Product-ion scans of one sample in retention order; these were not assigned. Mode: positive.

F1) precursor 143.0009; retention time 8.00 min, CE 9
100.9314	100
100.9531	12
102.9469	17
103.0549	16
104.0275	17
105.0738	6
114.9491	12
115.0514	20
129.9565	29
141.0673	35
142.9990	54

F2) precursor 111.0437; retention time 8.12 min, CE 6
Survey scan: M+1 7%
101.0266	2
111.0438	100

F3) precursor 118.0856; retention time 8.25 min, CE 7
104.0600	1
115.0543	1
118.0855	100

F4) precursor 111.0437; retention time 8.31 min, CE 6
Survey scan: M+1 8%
109.0453	2
111.0435	100

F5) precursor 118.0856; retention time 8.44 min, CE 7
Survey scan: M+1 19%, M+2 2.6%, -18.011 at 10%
117.0682	5
118.0853	100

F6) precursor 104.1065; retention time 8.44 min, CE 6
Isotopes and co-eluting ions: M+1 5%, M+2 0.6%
103.0537	6
104.0599	1
104.1064	100

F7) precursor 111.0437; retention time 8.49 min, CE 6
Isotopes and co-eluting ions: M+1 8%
111.0434	100
111.0804	4

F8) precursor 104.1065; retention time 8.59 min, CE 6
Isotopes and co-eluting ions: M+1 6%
103.0530	2
104.0561	2
104.1059	100

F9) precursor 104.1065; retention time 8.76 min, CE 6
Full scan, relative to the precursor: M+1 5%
103.0514	5
104.0628	2
104.1057	100
104.1376	1

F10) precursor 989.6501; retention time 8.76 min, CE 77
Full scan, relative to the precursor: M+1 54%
104.1055	50
124.9992	25
184.0733	100
361.9661	11
362.8545	7
419.1919	7

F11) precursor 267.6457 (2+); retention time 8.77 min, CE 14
104.1074	99
111.5141	100
112.9898	13
118.9223	20
139.5242	48
148.5343	71
149.0318	14
150.9532	13
184.0723	59
187.1454	19
189.1598	25
192.9550	21
228.2297	17
236.9829	16
269.2228	69
269.2637	14
282.0135	20
295.1981	24

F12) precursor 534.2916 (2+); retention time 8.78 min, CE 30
104.1064	100
133.0840	6
136.0491	5
165.0878	4
184.0710	8
210.5259	5
211.0308	9
421.0552	4
475.2198	4
502.3252	9
532.3538	8

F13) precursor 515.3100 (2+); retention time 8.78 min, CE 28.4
104.1065	100
105.1105	6
203.0455	5
240.0979	5
313.2724	7
419.1836	4
431.1803	4
478.3256	10

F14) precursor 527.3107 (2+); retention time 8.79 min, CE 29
104.1065	100
124.9988	6
163.0135	5
184.0722	7
185.0748	5
227.1987	20
228.2020	6
478.3265	6

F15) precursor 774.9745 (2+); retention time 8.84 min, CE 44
104.1062	100
105.1100	8
125.0000	5
141.0454	5
184.0512	7
184.0717	52
225.9990	5
234.9401	6
241.0992	8
301.8967	6
332.9163	6
361.9868	5
421.0551	5
493.1772	6
497.3413	6
499.1977	5
550.2520	7
552.2563	4

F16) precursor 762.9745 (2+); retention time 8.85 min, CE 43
104.1064	100
111.0442	6
184.0739	14
199.1666	9
240.0970	8
243.1014	5
313.2695	17
478.3226	6
479.3338	5
945.3477	5

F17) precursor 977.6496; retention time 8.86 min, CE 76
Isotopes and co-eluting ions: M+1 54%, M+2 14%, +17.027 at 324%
104.1068	72
105.1076	8
124.9989	25
184.0720	100
184.1014	6
185.0740	10
313.2705	7

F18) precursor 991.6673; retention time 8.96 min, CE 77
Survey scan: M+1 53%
104.1060	100

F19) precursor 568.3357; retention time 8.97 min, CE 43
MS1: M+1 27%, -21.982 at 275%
104.1063	100
124.9991	29
184.0735	86

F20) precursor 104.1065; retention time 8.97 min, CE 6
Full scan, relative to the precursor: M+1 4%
104.1065	100
104.1420	1

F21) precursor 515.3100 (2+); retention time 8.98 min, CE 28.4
104.1064	100
162.9460	9
240.0975	5
267.6446	5
478.2549	5
478.3236	9

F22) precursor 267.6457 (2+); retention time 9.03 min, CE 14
104.1043	22
106.0725	16
111.5113	46
112.9901	62
118.9187	17
131.5290	17
137.1314	19
148.5305	100
149.0323	22
163.1465	16
184.0719	23
185.0742	14
192.9543	19
199.1447	14
267.6469	47
269.2239	41
295.1924	22
478.3208	17

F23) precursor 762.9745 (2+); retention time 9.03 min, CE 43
104.1060	100
115.0782	13
162.9506	5
184.0746	11
255.0894	4
256.9233	10
320.6404	7
529.1579	4
555.1863	5

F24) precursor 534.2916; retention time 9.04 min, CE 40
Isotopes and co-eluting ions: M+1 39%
104.1061	100
105.1092	7
119.0444	8
146.9803	10
162.9426	6
181.0224	4
184.0708	9
196.9268	4
211.0297	9
222.0193	4
234.1872	6
264.9394	6
360.9853	4

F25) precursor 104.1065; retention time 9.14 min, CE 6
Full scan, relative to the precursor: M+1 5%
104.1060	100

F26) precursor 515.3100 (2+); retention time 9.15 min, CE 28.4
104.1066	100
162.9459	5
240.0976	9
431.1826	6
478.3285	13

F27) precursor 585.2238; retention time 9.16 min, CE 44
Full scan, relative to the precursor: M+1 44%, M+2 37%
104.1062	65
155.0076	5
166.0611	29
184.0708	14
192.9555	7
194.0014	19
206.9227	5
208.0715	7
211.8873	5
213.8852	8
214.8932	13
267.1131	8
268.1786	12
271.9686	7
272.9594	31
273.9667	100
297.1181	16
299.1409	6

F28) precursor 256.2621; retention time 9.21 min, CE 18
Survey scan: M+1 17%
102.0972	6
104.1046	5
105.0687	5
107.0857	7
111.1136	6
119.0854	3
124.9992	6
126.1262	5
145.0993	10
166.0649	8
199.1422	1
200.1508	2
201.1620	2
212.9781	4
213.0308	2
214.0366	3
238.2500	5
256.2606	100

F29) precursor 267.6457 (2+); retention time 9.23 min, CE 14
104.1060	31
106.1127	17
107.0863	14
111.5136	80
113.1017	12
145.0987	13
148.5306	100
149.0333	13
150.5240	19
150.9442	19
185.1352	13
192.9552	12
199.1484	14
240.0983	16
267.6434	14
269.2206	22
295.1922	13
397.1979	12

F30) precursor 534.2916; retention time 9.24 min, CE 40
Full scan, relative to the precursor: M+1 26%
104.1062	100
105.1121	6
109.0644	5
146.9805	21
166.0594	4
184.0715	4
327.2861	6

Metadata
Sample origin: Homo sapiens
Acquired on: Agilent 6550 QTOF
Method: RPLC positive mode
Material: follicular fluid
Sample: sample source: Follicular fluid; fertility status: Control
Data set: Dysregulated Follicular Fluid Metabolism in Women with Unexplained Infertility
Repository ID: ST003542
